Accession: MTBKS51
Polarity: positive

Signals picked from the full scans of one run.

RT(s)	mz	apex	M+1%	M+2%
87	233.065	1.1e2	15	-
87	162.028	8.5e1	-	-
87	428.044	4.1e1	-	-
88	1052.219	1.2e2	-	-
88	340.089	1.0e2	-	-
88	798.058	6.6e1	-	-
88	1054.214	5.1e1	-	-
88	783.093	8.1e1	20	-
88	799.052	5.9e1	-	-
89	665.177	1.2e2	34	20
89	482.112	1.5e2	26	-
89	664.121	9.7e1	-	-
91	462.021	7.2e1	-	-
92	382.064	5.8e1	14	-
92	476.014	1.5e2	-	-
92	398.062	6.6e1	-	-
93	899.057	1.2e2	36	42
93	438.064	9.5e1	-	-
93	966.975	7.0e1	-	-
93	325.082	6.3e1	-	-
93	128.058	5.5e1	-	-
93	913.053	5.3e1	30	52
93	968.981	4.3e1	-	-
93	946.054	4.1e1	-	-
93	438.059	1.0e2	-	-
93	875.099	8.1e1	39	-
93	276.008	5.6e1	-	-
93	132.052	5.6e1	-	-
93	636.028	4.9e1	-	-
93	460.032	4.3e1	-	-
94	146.068	1.0e2	-	-
94	129.038	5.2e1	-	-
94	490.978	5.7e1	-	-
94	686.012	4.8e1	-	-
98	130.055	6.2e1	-	-
99	211.970	1.2e2	-	-
99	228.019	4.7e1	-	-
99	326.973	9.8e1	-	-
99	256.975	6.8e1	-	-
99	298.020	4.4e1	-	-
100	228.014	4.1e1	-	-
108	270.105	6.8e1	-	-
109	141.964	1.6e2	-	-
109	186.967	4.8e1	-	-
110	470.109	5.4e1	-	-
111	309.037	5.1e1	-	-
111	346.063	4.8e1	-	-
111	482.108	4.2e1	-	-
112	372.118	4.2e1	-	-
112	484.122	1.9e2	23	14
112	312.139	8.0e1	-	-
112	355.085	7.8e1	-	-
112	136.080	5.7e1	-	-
112	615.164	4.9e1	-	-
112	130.053	4.8e1	-	-
112	666.074	4.1e1	68	-
113	182.087	2.1e2	12	-
113	308.092	1.4e2	-	-
113	165.060	1.3e2	-	-
113	298.575	3.9e1	-	-
113	241.161	4.5e1	-	-
114	328.130	4.2e1	-	-
117	414.173	3.9e1	-	-
118	425.035	1.3e2	-	-
118	505.996	1.1e2	-	-
118	160.087	9.1e1	-	-
118	160.084	1.0e2	-	-
120	138.098	7.3e1	-	-
120	412.162	4.4e1	-	-
122	147.053	5.4e1	-	-
122	152.061	4.3e1	-	-
124	186.963	6.2e1	-	-
125	345.137	1.3e2	-	-
128	186.966	6.7e1	-	-
130	180.094	1.8e2	-	-
130	342.150	1.0e2	-	-
130	124.043	1.2e2	-	-
131	291.090	4.6e1	-	-
134	158.009	8.3e1	-	-
134	306.103	5.0e1	-	-
136	254.167	9.9e1	-	-
136	323.071	4.7e1	-	-
137	130.972	9.8e1	-	-
138	539.133	2.0e2	-	-
140	102.017	4.6e1	-	-
142	168.051	3.9e1	-	-
142	129.042	6.8e1	-	-
142	101.048	4.7e1	-	-
143	209.050	1.5e2	-	-
143	180.073	8.9e1	-	-
145	164.077	1.2e2	-	-
145	192.072	7.1e1	-	-
145	211.088	5.5e1	-	-
146	125.027	6.0e1	-	-
147	138.060	1.1e2	-	-
147	358.009	8.9e1	-	-
151	311.082	9.9e1	-	-
151	327.051	9.5e1	-	-
151	342.007	5.8e1	-	-
151	109.034	5.6e1	-	-
151	127.044	1.1e2	-	-
158	158.086	1.4e2	-	-
158	358.099	8.5e1	-	-
158	342.123	4.9e1	-	-
161	220.126	1.2e2	-	-
163	282.986	7.5e1	21	-
164	125.027	1.6e2	-	-
166	113.968	1.5e2	-	-
169	188.118	1.9e2	-	-
169	534.026	1.0e2	-	-
169	453.062	8.5e1	-	-
169	536.029	4.1e1	-	-
171	130.972	1.1e2	-	-
173	319.138	4.2e1	-	-
174	192.149	1.1e2	-	-
175	102.018	4.2e1	-	-
176	128.957	8.3e1	-	-
180	130.014	4.7e1	-	-
181	158.009	1.1e2	-	-
181	130.070	8.7e1	-	-
183	914.059	7.7e1	41	66
183	448.020	4.1e1	-	-
183	474.978	1.9e2	-	-
183	765.155	1.1e2	-	-
183	668.995	9.7e1	41	-
183	654.024	9.2e1	29	24
183	507.958	6.3e1	-	-
183	196.054	5.9e1	-	-
183	460.012	5.9e1	-	-
183	766.969	5.8e1	-	-
183	817.083	4.7e1	-	-
184	114.042	1.3e2	9	-
184	867.068	6.9e1	-	-
184	196.051	5.8e1	-	-
184	479.979	5.5e1	-	-
184	358.105	5.0e1	-	-
188	349.118	5.4e1	-	-
189	334.045	1.2e2	28	-
189	379.072	6.3e1	26	-
189	117.095	6.2e1	-	-
191	155.037	7.4e1	-	-
191	382.030	5.9e1	-	-
191	102.017	5.0e1	-	-
192	413.147	5.7e1	-	-
193	191.041	1.1e2	-	-
193	205.102	1.6e2	-	-
195	130.014	5.4e1	-	-
195	158.009	1.1e2	-	-
196	186.964	8.0e1	-	-
198	141.965	1.1e2	-	-
198	111.024	5.4e1	-	-
199	209.066	1.0e2	-	-
199	871.088	9.0e1	-	-
199	950.034	8.5e1	60	-
199	393.076	8.2e1	-	-
199	239.058	5.8e1	-	-
199	487.021	4.2e1	-	-
199	391.105	3.9e1	-	-
200	494.122	1.4e2	-	-
200	942.186	7.1e1	-	-
200	368.112	6.4e1	-	-
200	189.053	6.0e1	-	-
200	401.107	5.1e1	-	-
200	407.078	4.7e1	-	-
200	998.091	4.4e1	-	-
200	185.130	3.9e1	-	-
200	381.146	1.8e2	-	-
200	208.070	1.8e2	-	-
200	203.135	8.5e1	-	-
200	367.100	4.5e1	-	-
200	438.121	4.2e1	-	-
200	383.132	4.1e1	-	-
201	467.078	1.3e2	22	-
201	518.081	3.9e1	-	-
205	440.045	2.1e2	43	-
205	404.161	1.4e2	-	-
205	411.095	1.0e2	22	-
207	141.965	1.1e2	14	-
212	369.125	9.0e1	-	-
213	279.141	1.3e2	-	-
219	186.963	7.5e1	-	-
219	111.986	4.0e1	-	-
221	369.120	1.2e2	-	-
221	102.017	4.8e1	-	-
222	353.140	9.0e1	-	-
223	207.073	7.1e1	-	-
223	194.074	8.9e1	-	-
223	649.082	6.3e1	-	-
224	434.128	1.1e2	-	-
224	356.126	6.2e1	-	-
224	440.150	9.7e1	-	-
224	182.070	6.2e1	-	-
225	154.996	4.6e1	-	-
226	130.012	4.4e1	-	-
229	409.117	1.5e2	-	-
229	1059.244	1.1e2	-	-
229	602.096	9.9e1	-	-
229	418.176	9.0e1	-	-
229	811.206	7.2e1	-	-
229	233.092	6.3e1	-	-
229	425.093	2.0e2	-	-
229	800.201	1.6e2	79	-
229	409.114	1.5e2	19	-
229	175.044	1.4e2	-	-
229	549.187	1.1e2	-	-
229	414.086	1.0e2	-	-
229	609.142	8.4e1	-	-
229	174.975	7.8e1	-	-
229	369.127	6.4e1	-	-
229	207.487	5.8e1	-	-
229	388.137	5.4e1	-	-
229	599.660	4.8e1	-	-
229	672.119	4.3e1	-	-
230	482.062	6.8e1	-	-
230	488.062	5.1e1	-	-
231	385.120	4.5e1	-	-
231	533.003	1.6e2	-	-
231	382.108	5.3e1	-	-
231	595.177	5.3e1	-	-
231	403.126	4.2e1	-	-
232	403.120	4.8e1	-	-
232	595.163	4.8e1	-	-
233	757.216	1.0e2	38	-
236	130.972	1.2e2	-	-
236	373.130	6.6e1	-	-
236	355.126	6.3e1	-	-
237	411.093	8.0e1	-	-
237	440.043	1.9e2	-	-
237	418.175	1.1e2	-	-
237	224.073	7.4e1	-	-
238	425.089	1.2e2	29	-
238	208.076	8.8e1	-	-
238	386.123	7.2e1	-	-
238	790.277	4.7e1	-	-
238	409.119	7.8e1	-	-
239	700.288	5.3e1	-	-
239	1257.345	4.3e1	74	-
240	538.196	1.7e2	-	-
240	425.165	8.6e1	-	-
240	418.244	5.6e1	-	-
240	225.156	5.6e1	-	-
241	440.117	1.0e2	-	-
241	409.192	5.7e1	-	-
241	189.132	5.4e1	-	-
241	354.127	5.2e1	-	-
241	209.156	4.1e1	-	-
241	373.132	5.5e1	-	-
246	757.219	1.7e2	32	10
248	186.964	8.5e1	-	-
249	154.998	4.2e1	-	-
249	354.122	1.8e2	-	-
250	218.109	8.6e1	-	-
250	193.055	1.0e2	-	-
250	326.068	4.6e1	-	-
251	325.063	1.0e2	-	-
253	164.024	4.3e1	-	-
253	476.314	4.6e1	-	-
255	648.078	8.3e1	-	-
255	162.059	4.6e1	-	-
256	377.056	7.1e1	-	-
256	231.060	8.8e1	-	-
256	127.044	7.8e1	-	-
256	376.047	6.6e1	-	-
257	449.113	1.7e2	33	-
259	625.180	5.1e1	34	-
260	160.083	6.3e1	-	-
260	235.629	1.4e2	-	-
260	237.201	8.4e1	-	-
261	575.178	7.7e1	-	-
261	576.190	3.9e1	-	-
262	102.018	5.4e1	-	-
264	443.301	1.0e2	-	-
265	512.212	4.4e1	-	-
266	422.025	6.0e1	-	-
266	532.995	4.6e1	-	-
266	421.020	1.1e2	-	-
266	205.049	8.6e1	-	-
266	206.059	8.0e1	-	-
266	534.997	4.9e1	54	-
267	130.070	1.1e2	-	-
267	799.343	1.1e2	59	-
270	128.957	8.0e1	-	-
271	741.220	7.0e1	-	-
271	182.980	4.3e1	-	-
272	741.229	5.5e1	-	-
273	440.118	1.4e2	-	-
273	441.123	7.9e1	-	-
273	165.130	5.3e1	-	-
276	674.117	1.0e2	-	-
276	528.061	1.3e2	-	-
276	569.091	5.8e1	-	-
276	633.101	4.2e1	-	-
277	154.995	5.1e1	-	-
279	503.195	5.4e1	-	-
279	102.019	5.3e1	-	-
281	111.987	4.1e1	-	-
282	783.301	5.2e1	50	-
283	410.034	3.9e1	-	-
287	558.284	7.9e1	32	-
287	441.143	7.1e1	-	-
287	436.182	4.3e1	-	-
288	186.964	8.9e1	-	-
288	130.014	7.0e1	-	-
291	412.017	8.0e1	-	-
292	392.049	1.8e2	-	-
292	413.019	7.9e1	-	-
292	589.116	5.3e1	-	-
292	367.024	4.5e1	-	-
292	700.160	1.9e2	-	-
292	1413.238	1.3e2	-	-
292	665.137	1.1e2	35	-
292	1021.244	1.0e2	53	-
292	547.145	1.0e2	-	-
292	695.145	9.1e1	-	-
292	696.169	7.8e1	30	-
292	391.068	7.8e1	-	-
292	1070.164	7.2e1	70	73
292	601.062	7.0e1	-	-
292	1080.153	6.7e1	-	-
292	372.136	5.7e1	-	-
292	226.089	5.4e1	-	-
292	1074.661	5.1e1	-	-
292	1429.224	3.9e1	-	-
293	633.110	2.0e2	31	-
293	383.113	2.0e2	-	-
293	1073.162	2.0e2	-	-
293	1414.238	1.9e2	-	-
293	1019.222	1.5e2	-	-
293	1059.146	1.5e2	64	46
293	719.114	1.4e2	-	-
293	545.128	1.3e2	-	-
293	512.207	1.2e2	-	-
293	503.122	1.1e2	-	-
293	988.205	1.1e2	44	-
293	331.123	1.0e2	-	-
293	1038.263	1.0e2	-	-
293	739.086	9.9e1	36	-
293	619.075	9.6e1	-	-
293	373.084	9.2e1	-	-
293	531.117	8.9e1	33	-
293	1399.229	8.6e1	71	38
293	733.090	8.2e1	-	-
293	664.128	5.9e1	-	-
293	499.082	5.3e1	-	-
293	1044.198	4.9e1	-	-
293	776.090	4.8e1	-	-
293	1083.172	4.0e1	-	-
293	661.145	3.9e1	-	-
293	1218.237	3.9e1	-	-
293	871.184	3.9e1	-	-
293	513.097	1.5e2	-	-
293	327.076	6.4e1	-	-
293	356.077	4.2e1	-	-
294	147.048	4.7e1	-	-
294	440.015	4.1e1	-	-
294	457.115	7.8e1	-	-
295	450.201	1.4e2	-	-
295	472.070	4.4e1	-	-
295	251.191	4.2e1	-	-
296	365.177	1.0e2	27	-
296	561.164	9.7e1	-	-
296	254.093	7.3e1	-	-
296	132.052	4.2e1	-	-
296	890.095	4.1e1	-	-
297	416.139	4.9e1	-	-
297	1128.061	4.2e1	-	-
297	363.075	1.8e2	-	-
297	365.051	1.6e2	-	-
297	703.147	1.4e2	-	-
297	372.138	1.0e2	29	-
297	394.007	9.1e1	-	-
297	739.086	8.9e1	-	-
297	529.024	7.4e1	-	-
297	396.010	6.6e1	-	-
297	383.119	6.5e1	-	-
297	207.487	5.1e1	-	-
297	1129.078	5.0e1	-	-
297	438.043	4.6e1	-	-
297	326.070	4.3e1	-	-
298	379.048	1.5e2	-	-
298	649.134	9.5e1	42	-
298	733.083	9.3e1	-	-
298	679.143	8.8e1	-	-
298	397.012	8.6e1	36	-
298	229.981	7.3e1	-	-
298	355.072	5.1e1	-	-
298	527.111	4.4e1	-	-
298	339.080	1.3e2	-	-
303	340.082	4.9e1	-	-
305	182.195	1.2e2	-	-
305	128.957	9.0e1	-	-
305	102.018	5.5e1	-	-
306	612.116	5.7e1	-	-
307	335.069	6.3e1	21	-
307	541.193	4.1e1	-	-
307	559.204	5.3e1	27	-
308	191.149	4.8e1	-	-
311	237.119	9.4e1	-	-
312	222.105	7.5e1	-	-
312	437.067	6.3e1	-	-
